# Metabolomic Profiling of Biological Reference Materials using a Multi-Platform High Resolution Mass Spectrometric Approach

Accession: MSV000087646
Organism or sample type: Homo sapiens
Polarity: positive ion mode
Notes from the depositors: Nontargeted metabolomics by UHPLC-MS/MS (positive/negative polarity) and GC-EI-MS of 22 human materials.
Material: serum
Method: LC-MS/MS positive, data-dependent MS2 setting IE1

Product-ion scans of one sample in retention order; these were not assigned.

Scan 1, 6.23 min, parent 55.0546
      m/z Rel. Int.
===================
  51.0233        22
  53.0025       135
  53.0389       395
  55.0546      1000

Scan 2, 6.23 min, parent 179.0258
      m/z Rel. Int.
===================
  79.0545       290
  91.0541       241
  92.0796       361
 105.0701       418
 107.0855       302
 119.0444       254
 119.0854       278
 131.0411       248
 132.9693       447
 134.0605       369
 150.9800       299
 161.0605       531
 179.0261      1000

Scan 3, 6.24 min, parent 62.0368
      m/z Rel. Int.
===================
  62.0321       335
  62.0369       753
  62.0432      1000

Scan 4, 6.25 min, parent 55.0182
      m/z Rel. Int.
===================
  53.0026       463
  53.0389      1000
  55.0182       152

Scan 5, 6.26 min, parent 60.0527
      m/z Rel. Int.
===================
  54.0059        14
  60.0527      1000

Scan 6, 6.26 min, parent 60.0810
      m/z Rel. Int.
===================
  54.0060        29
  60.0810      1000

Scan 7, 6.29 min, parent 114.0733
      m/z Rel. Int.
===================
  72.9371      1000
  73.0468        47
  90.9476       636
  91.0573       214
 108.9583       157

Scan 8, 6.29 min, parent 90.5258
      m/z Rel. Int.
===================
  62.9899        45
  71.9293        65
  72.0808       186
  72.9372      1000
  73.0468       307
  79.0211       100
  81.0003        54

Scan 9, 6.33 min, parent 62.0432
      m/z Rel. Int.
===================
  56.7622        32
  62.0432      1000

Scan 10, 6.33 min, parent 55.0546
      m/z Rel. Int.
===================
  51.0233        19
  53.0025       155
  53.0389       387
  55.0546      1000

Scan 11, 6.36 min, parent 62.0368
      m/z Rel. Int.
===================
  55.9510        46
  56.2292        40
  62.0369      1000

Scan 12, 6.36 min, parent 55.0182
      m/z Rel. Int.
===================
  51.0233        52
  53.0025       456
  53.0389      1000
  55.0181       171

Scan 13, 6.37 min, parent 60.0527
      m/z Rel. Int.
===================
  54.0060        10
  60.0527      1000

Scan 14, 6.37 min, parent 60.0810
      m/z Rel. Int.
===================
  54.0059        17
  60.0810      1000

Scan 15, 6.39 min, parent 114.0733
      m/z Rel. Int.
===================
  72.0808        56
  72.9371      1000
  73.0468        63
  90.9477       645
  91.0573       318
 108.9583       154

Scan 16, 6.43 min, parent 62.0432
      m/z Rel. Int.
===================
  51.0982        33
  51.2372        28
  54.4460        33
  55.4397        32
  62.0433      1000

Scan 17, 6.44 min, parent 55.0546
      m/z Rel. Int.
===================
  53.0026       161
  53.0390       371
  55.0546      1000

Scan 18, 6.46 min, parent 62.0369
      m/z Rel. Int.
===================
  62.0320       209
  62.0369       658
  62.0432      1000

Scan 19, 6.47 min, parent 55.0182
      m/z Rel. Int.
===================
  51.0233        47
  53.0026       456
  53.0389      1000
  55.0182       131

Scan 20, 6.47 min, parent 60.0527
      m/z Rel. Int.
===================
  54.0058        15
  54.9130         7
  60.0528      1000

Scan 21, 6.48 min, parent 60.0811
      m/z Rel. Int.
===================
  52.9751        15
  54.0059        28
  60.0810      1000

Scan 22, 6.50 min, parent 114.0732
      m/z Rel. Int.
===================
  72.0808        50
  72.9371      1000
  73.0467        59
  90.9476       628
  91.0573       281
 108.9582       164

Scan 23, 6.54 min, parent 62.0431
      m/z Rel. Int.
===================
  59.5214        39
  62.0432      1000

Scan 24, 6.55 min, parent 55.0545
      m/z Rel. Int.
===================
  53.0025       161
  53.0389       360
  55.0545      1000

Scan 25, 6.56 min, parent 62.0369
      m/z Rel. Int.
===================
  59.4782        44
  62.0369      1000

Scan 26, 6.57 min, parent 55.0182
      m/z Rel. Int.
===================
  51.0232        44
  53.0025       453
  53.0389      1000
  55.0181       160

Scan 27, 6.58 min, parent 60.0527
      m/z Rel. Int.
===================
  53.9711         6
  54.0058         8
  60.0527      1000

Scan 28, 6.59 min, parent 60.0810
      m/z Rel. Int.
===================
  54.0059        16
  60.0810      1000

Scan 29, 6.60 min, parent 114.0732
      m/z Rel. Int.
===================
  72.9371      1000
  90.9476       478
  91.0573        64
 108.9582        93

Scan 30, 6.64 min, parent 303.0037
      m/z Rel. Int.
===================
  90.9766        40
  92.0801        60
 135.0028       128
 162.9977      1000
 207.9666        57
 230.9846       107

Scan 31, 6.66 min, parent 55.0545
      m/z Rel. Int.
===================
  51.0233        19
  53.0025       157
  53.0389       375
  55.0545      1000

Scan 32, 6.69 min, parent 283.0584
      m/z Rel. Int.
===================
  79.9899        49
 110.0710        52
 132.0446       266
 133.0861        45
 147.0551       325
 148.0630       121
 149.0708      1000
 187.0080        43
 187.0500       398
 229.0540        46
 248.0217        61

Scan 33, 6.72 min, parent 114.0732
      m/z Rel. Int.
===================
  72.0808        47
  72.9371      1000
  73.0468        54
  90.9476       629
  91.0573       220
 108.9583       179

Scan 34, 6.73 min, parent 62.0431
      m/z Rel. Int.
===================
  59.5213       104
  62.0432      1000

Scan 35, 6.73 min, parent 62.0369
      m/z Rel. Int.
===================
  54.5669        52
  58.9978        52
  59.5215       165
  62.0369      1000

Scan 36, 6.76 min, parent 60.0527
      m/z Rel. Int.
===================
  51.2652        30
  60.0527      1000

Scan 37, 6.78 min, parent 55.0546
      m/z Rel. Int.
===================
  51.0233        20
  53.0026       156
  53.0389       345
  55.0546      1000

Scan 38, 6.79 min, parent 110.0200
      m/z Rel. Int.
===================
  51.9163        65
  67.0418        81
  68.9822       170
  82.0650       512
  86.9927       364
  96.0091        85
 100.0244       526
 105.0033      1000

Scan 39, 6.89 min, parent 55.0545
      m/z Rel. Int.
===================
  51.0233        21
  53.0025       183
  53.0389       379
  55.0545      1000

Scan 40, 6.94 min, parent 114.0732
      m/z Rel. Int.
===================
  72.9371      1000
  90.9476       624
  91.0573       156
 108.9582       162

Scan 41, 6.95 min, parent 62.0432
      m/z Rel. Int.
===================
  53.1235        36
  56.3786        46
  59.5213       115
  62.0432      1000

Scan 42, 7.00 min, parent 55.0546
      m/z Rel. Int.
===================
  53.0026       168
  53.0389       363
  55.0546      1000

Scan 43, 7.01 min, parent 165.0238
      m/z Rel. Int.
===================
  82.0525        44
 119.0184      1000
 141.9779        85
 147.0551       289
 165.0239       638

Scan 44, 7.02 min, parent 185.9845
      m/z Rel. Int.
===================
  84.0442       295
  85.0283       704
  90.9478       286
 113.9636       585
 114.0553       587
 126.0551      1000
 134.0073       271
 140.0703       437
 158.0809       276
 160.1804       280

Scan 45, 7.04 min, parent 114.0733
      m/z Rel. Int.
===================
  72.9371      1000
  73.0467        51
  90.9477       643
  91.0573       245
 108.9583       163

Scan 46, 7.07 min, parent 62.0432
      m/z Rel. Int.
===================
  51.2119        32
  57.5449        33
  59.5215        77
  62.0432      1000

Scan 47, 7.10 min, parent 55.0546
      m/z Rel. Int.
===================
  51.0232        17
  53.0026       212
  53.0389       418
  55.0546      1000

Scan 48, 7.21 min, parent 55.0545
      m/z Rel. Int.
===================
  51.0233        15
  53.0026       170
  53.0389       348
  55.0546      1000

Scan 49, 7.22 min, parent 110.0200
      m/z Rel. Int.
===================
  68.0577       169
  68.9824       162
  82.0652       631
  82.0729       152
  85.9304       158
  86.9927       449
  87.0041       600
 100.0244       384
 105.0035      1000

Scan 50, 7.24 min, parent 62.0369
      m/z Rel. Int.
===================
  59.5213       165
  62.0369      1000

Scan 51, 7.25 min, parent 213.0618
      m/z Rel. Int.
===================
  57.0449        86
  68.8969        36
  83.0602       102
  88.0757       132
 113.0345        49
 126.0663       461
 140.0455       722
 141.0769       485
 142.0612       244
 156.0405        39
 158.0554        40
 160.0484        41
 169.0720       586
 213.0595      1000

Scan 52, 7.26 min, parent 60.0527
      m/z Rel. Int.
===================
  60.0446      1000
  60.0810       192

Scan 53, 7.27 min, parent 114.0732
      m/z Rel. Int.
===================
  72.9371      1000
  73.0468        48
  90.9476       654
  91.0573       207
 108.9582       176

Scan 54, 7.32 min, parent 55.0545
      m/z Rel. Int.
===================
  53.0026       194
  53.0389       357
  55.0546      1000

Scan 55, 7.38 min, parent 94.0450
      m/z Rel. Int.
===================
  53.0390       343
  71.0291      1000
  80.0304       126
  80.0343       579
  92.0575       262

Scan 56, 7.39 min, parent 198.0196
      m/z Rel. Int.
===================
 137.9872      1000
 180.0090       139
 198.0196       443

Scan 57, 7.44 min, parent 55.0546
      m/z Rel. Int.
===================
  53.0026       177
  53.0390       399
  55.0546      1000

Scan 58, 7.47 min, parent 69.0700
      m/z Rel. Int.
===================
  53.0025      1000
  59.0167       219

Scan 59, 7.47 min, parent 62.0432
      m/z Rel. Int.
===================
  52.0684        41
  58.9982        42
  59.5214       185
  59.5241        37
  62.0433      1000

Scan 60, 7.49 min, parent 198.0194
      m/z Rel. Int.
===================
 137.9872      1000
 180.0089       186
 198.0196       541

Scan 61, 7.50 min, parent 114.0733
      m/z Rel. Int.
===================
  72.9371      1000
  73.0468        42
  90.9476       626
  91.0573       197
 108.9583       163

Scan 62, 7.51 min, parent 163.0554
      m/z Rel. Int.
===================
 116.9662        61
 121.0341      1000
 139.9822       160
 163.0558       838

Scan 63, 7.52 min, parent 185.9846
      m/z Rel. Int.
===================
  84.0445       296
  85.0282       705
 106.0658       351
 113.9637       579
 114.0549       933
 126.0549      1000
 148.9932       309
 168.0479       401

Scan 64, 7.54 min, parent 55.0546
      m/z Rel. Int.
===================
  51.0234        15
  53.0026       173
  53.0389       383
  55.0546      1000

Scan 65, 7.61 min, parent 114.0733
      m/z Rel. Int.
===================
  72.9371      1000
  73.0468        50
  90.9476       620
  91.0573       222
 108.9582       174

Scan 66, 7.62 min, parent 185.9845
      m/z Rel. Int.
===================
  59.8869       268
  83.1014       290
  85.0283       754
 113.9629       273
 114.0550       350
 126.0550      1000
 140.0712       325
 160.0202       268

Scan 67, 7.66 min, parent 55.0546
      m/z Rel. Int.
===================
  53.0025       211
  53.0389       407
  55.0545      1000

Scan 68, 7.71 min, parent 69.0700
      m/z Rel. Int.
===================
  53.0004       221
  53.0026      1000
  57.7787       207
  59.2584       203
  63.5246       224
  69.0704       245

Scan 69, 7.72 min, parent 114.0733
      m/z Rel. Int.
===================
  72.9371      1000
  73.0468        52
  90.9477       605
  91.0573       226
 108.9583       153

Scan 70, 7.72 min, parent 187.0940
      m/z Rel. Int.
===================
  55.9346        76
  83.0854        91
  88.0215       579
  90.9473        50
 105.9350        59
 123.9452        65
 128.1065        34
 128.9505        35
 144.0209        45
 144.0442        41
 144.9610        32
 146.9611        59
 153.9559        35
 162.0551        32
 163.9402       118
 170.0004       738
 181.9507       110
 187.0941      1000

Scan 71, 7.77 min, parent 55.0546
      m/z Rel. Int.
===================
  51.0233        17
  53.0026       177
  53.0389       343
  55.0545      1000

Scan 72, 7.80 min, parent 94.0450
      m/z Rel. Int.
===================
  53.0389       161
  71.0291      1000
  80.0343       768

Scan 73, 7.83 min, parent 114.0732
      m/z Rel. Int.
===================
  72.0808        42
  72.9371      1000
  73.0468        66
  90.9476       675
  91.0573       266
 108.9582       165

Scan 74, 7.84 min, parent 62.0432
      m/z Rel. Int.
===================
  50.1877        31
  58.7113        33
  59.5215        76
  62.0432      1000
